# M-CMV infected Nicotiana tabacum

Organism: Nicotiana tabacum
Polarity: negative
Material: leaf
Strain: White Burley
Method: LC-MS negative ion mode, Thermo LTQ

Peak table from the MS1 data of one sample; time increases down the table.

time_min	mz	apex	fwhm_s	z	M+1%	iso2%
3.79	696.3	5.1e2	12	-	-	-
3.80	162.1	2.9e3	3	-	-	-
3.80	475.3	1.4e3	4	-	-	-
3.80	821.1	1.4e3	3	-	-	-
3.80	280.4	1.1e3	3	-	-	-
3.80	819.3	1.0e3	3	1	49	-
3.80	328.2	7.2e2	2	-	-	-
3.80	497.4	6.9e2	3	-	-	-
3.80	775.3	5.8e2	4	1	73	-
3.81	329.2	2.4e3	4	-	-	-
3.81	453.4	1.2e3	3	-	-	-
3.81	307.1	1.1e3	10	-	-	-
3.81	367.3	7.4e2	4	-	-	-
3.81	610.3	7.4e2	7	-	-	-
3.81	390.5	5.3e2	8	-	-	-
3.81	401.4	4.3e3	2	-	-	-
3.81	341.2	3.0e3	3	-	-	-
3.81	857.3	2.9e3	3	1	62	24
3.81	439.1	1.1e3	3	-	-	-
3.81	847.5	7.4e2	2	1	67	-
3.81	698.6	6.5e2	5	-	-	-
3.81	841.4	5.4e2	5	-	-	-
3.81	685.3	5.0e2	12	-	-	-
3.82	400.7	1.0e3	10	-	-	-
3.82	879.1	1.0e3	2	1	47	-
3.83	339.2	1.2e3	3	-	-	-
3.84	357.2	5.1e3	2	1	19	-
3.84	484.3	7.6e2	5	-	-	-
3.84	636.4	5.4e2	6	-	-	-
3.84	635.3	5.4e2	6	-	-	-
3.85	785.0	1.1e3	3	-	-	-
3.86	301.2	1.8e3	3	1	24	-
3.86	314.4	7.7e2	10	-	-	-
3.86	509.3	7.5e2	4	-	-	-
3.86	369.1	2.6e3	3	-	-	-
3.86	429.4	1.6e3	2	-	-	-
3.86	370.2	1.3e3	3	-	-	-
3.86	288.1	1.0e3	4	-	-	-
3.86	391.2	6.6e2	10	-	-	-
3.86	527.3	6.6e2	2	-	-	-
3.86	588.4	5.1e2	7	-	-	-
3.87	220.2	1.3e3	4	-	-	-
3.87	453.3	1.2e3	3	-	-	-
3.87	821.3	9.1e2	3	1	44	-
3.87	196.1	7.8e2	4	-	-	-
3.87	364.5	7.0e2	5	-	-	-
3.87	606.4	6.1e2	3	1	55	-
3.87	510.3	5.6e2	11	-	-	-
3.87	366.4	5.2e2	5	-	-	-
3.88	449.2	4.4e3	4	1	24	-
3.88	485.2	3.6e3	2	1	32	-
3.88	564.8	1.6e3	3	1	43	-
3.88	827.4	1.6e3	3	1	33	24
3.88	265.0	9.2e2	8	-	-	-
3.88	590.3	8.0e2	5	1	60	-
3.88	292.4	7.0e2	4	-	-	-
3.88	697.8	6.2e2	3	-	-	-
3.88	352.3	5.7e2	5	-	-	-
3.88	396.8	5.4e2	4	-	-	-
3.88	511.3	5.2e2	11	-	-	-
3.88	672.5	5.0e2	8	-	-	-
3.89	315.1	2.8e3	3	-	-	-
3.89	291.2	9.9e2	4	-	-	-
3.89	542.9	9.0e2	6	-	-	-
3.89	849.4	7.9e2	4	-	-	-
3.89	312.4	7.2e2	5	-	-	-
3.89	471.2	6.7e2	8	-	-	-
3.89	394.8	6.2e2	5	-	-	-
3.89	400.4	6.2e2	6	-	-	-
3.89	472.3	6.1e2	7	-	-	-
3.89	660.2	6.0e2	6	-	-	-
3.89	599.3	5.5e2	3	-	-	-
3.89	586.4	5.3e2	3	-	-	-
3.89	541.0	5.1e2	9	-	-	-
3.90	295.2	1.2e3	6	1	24	-
3.90	659.3	6.7e2	5	-	-	-
3.90	374.2	6.1e2	12	-	-	-
3.90	555.1	5.2e2	6	-	-	-
3.90	432.8	5.1e2	5	-	-	-
3.91	445.4	4.7e3	2	1	40	-
3.91	733.1	1.1e3	4	1	53	-
3.91	222.3	9.9e2	3	-	-	-
3.91	415.0	7.3e2	3	-	-	-
3.91	377.2	7.0e2	11	-	-	-
3.91	437.2	6.8e2	4	-	-	-
3.91	715.1	5.9e2	3	-	-	-
3.91	258.4	5.6e2	2	-	-	-
3.91	634.7	5.1e2	6	-	-	-
3.92	254.5	2.6e3	15	-	-	-
3.92	277.2	1.5e3	11	-	-	-
3.92	412.3	6.4e2	9	-	-	-
3.92	297.2	1.2e3	21	-	-	-
3.92	371.0	5.9e2	6	-	-	-
3.92	531.3	5.0e2	9	-	-	-
3.93	340.4	1.9e3	3	-	-	-
3.93	467.3	1.1e3	7	-	-	-
3.93	533.0	8.3e2	8	-	-	-
3.93	661.4	6.2e2	7	-	-	-
3.93	544.1	5.6e2	8	-	-	-
3.93	350.3	5.5e2	8	-	-	-
3.93	527.4	5.0e2	5	-	-	-
3.94	425.1	3.6e3	3	-	-	-
3.94	424.4	1.6e3	3	-	-	-
3.94	631.6	1.2e3	3	-	-	-
3.94	468.4	9.0e2	10	-	-	-
3.94	286.5	6.6e2	6	-	-	-
3.94	542.3	6.0e2	7	-	-	-
3.94	635.9	5.3e2	3	-	-	-
3.94	627.3	5.1e2	8	-	-	-
3.95	300.4	3.4e3	2	-	-	-
3.95	294.2	1.6e3	2	-	-	-
3.95	707.4	7.6e2	3	-	-	-
3.95	623.3	6.4e2	6	-	-	-
3.95	418.3	6.1e2	22	-	-	-
3.95	612.5	6.1e2	3	-	-	-
3.95	599.6	5.5e2	4	-	-	-
3.95	516.5	5.4e2	9	-	-	-
3.95	567.1	5.0e2	6	-	-	-
3.96	215.1	9.8e2	4	-	-	-
3.96	395.2	8.7e2	10	-	-	-
3.96	369.0	6.4e2	5	-	-	-
3.96	268.2	6.2e2	3	-	-	-
3.96	503.2	5.8e2	4	-	-	-
3.96	549.2	5.8e2	9	-	-	-
3.96	363.2	5.7e2	9	-	-	-
3.96	252.3	5.2e2	7	-	-	-
3.97	601.1	1.8e3	4	-	-	-
3.97	441.1	7.4e2	9	-	-	-
3.97	396.3	5.6e2	12	-	-	-
3.97	517.3	3.6e3	3	1	32	-
3.97	289.2	3.1e3	2	1	20	-
3.97	389.2	2.5e3	3	-	-	-
3.97	536.5	9.7e2	2	1	41	-
3.97	563.5	6.9e2	5	-	-	-
3.97	454.8	6.5e2	4	-	-	-
3.97	593.8	5.5e2	4	-	-	-
3.97	354.3	5.2e2	8	-	-	-
3.98	819.2	3.7e3	2	1	40	22
3.98	469.4	1.1e3	3	-	-	-
3.98	206.3	7.5e2	5	-	-	-
3.98	287.0	6.6e2	9	-	-	-
3.98	433.3	6.4e2	5	-	-	-
3.98	533.3	5.6e2	14	-	-	-
3.99	489.3	1.2e3	3	1	47	-
3.99	372.9	1.2e3	11	-	-	-
3.99	563.2	8.8e2	7	-	-	-
3.99	660.9	6.6e2	3	-	-	-
3.99	849.5	6.1e2	3	1	78	-
3.99	634.4	5.4e2	9	-	-	-
3.99	394.3	5.2e2	6	-	-	-
3.99	658.7	5.0e2	8	-	-	-
4.00	333.2	9.8e2	4	-	-	-
4.00	323.2	9.5e2	10	-	-	-
4.00	426.2	8.5e2	4	-	-	-
4.00	403.0	6.8e2	13	-	-	-
4.00	362.2	5.9e2	5	-	-	-
4.00	428.4	5.8e2	7	-	-	-
4.00	508.9	5.2e2	8	-	-	-
4.01	390.2	8.8e2	5	-	-	-
4.01	419.0	7.9e2	11	-	-	-
4.01	310.3	7.8e2	7	-	-	-
4.01	248.0	5.9e2	5	-	-	-
4.01	350.5	5.9e2	5	-	-	-
4.01	174.1	5.6e2	6	-	-	-
4.01	497.3	5.1e2	9	-	-	-
4.02	291.3	3.6e3	3	1	24	-
4.02	474.3	9.7e2	3	-	-	-
4.02	337.2	8.3e2	3	-	-	-
4.02	331.3	7.2e2	5	-	-	-
4.02	419.3	7.0e2	12	-	-	-
4.02	408.3	5.9e2	5	-	-	-
4.02	427.2	5.1e2	20	-	-	-
4.02	439.2	6.2e2	4	-	-	-
4.02	406.3	6.1e2	4	-	-	-
4.03	371.2	2.4e3	3	1	39	-
4.03	673.5	9.0e2	3	-	-	-
4.03	472.3	7.2e2	3	-	-	-
4.04	289.2	1.3e3	3	-	-	-
4.04	448.6	1.2e3	4	-	-	-
4.04	451.3	1.1e3	3	1	40	-
4.04	430.3	7.3e2	6	-	-	-
4.04	192.2	6.9e2	8	-	-	-
4.04	156.1	6.7e2	55	-	-	-
4.04	238.3	5.9e2	8	-	-	-
4.04	381.2	5.1e2	19	-	-	-
4.05	457.3	1.9e3	2	1	28	-
4.05	395.3	1.6e3	2	-	-	-
4.05	491.3	1.5e3	6	-	-	-
4.05	356.6	8.3e2	7	-	-	-
4.05	535.3	6.8e2	9	-	-	-
4.05	499.2	5.9e2	2	-	-	-
4.05	319.8	5.2e2	4	-	-	-
4.06	265.1	3.8e3	2	1	19	-
4.06	264.3	1.6e3	4	-	-	-
4.06	564.4	1.4e3	4	-	-	-
4.06	348.4	9.9e2	8	-	-	-
4.06	440.4	9.1e2	8	-	-	-
4.06	285.1	8.7e2	3	-	-	-
4.06	399.3	7.6e2	6	-	-	-
4.06	400.4	5.8e2	4	-	-	-
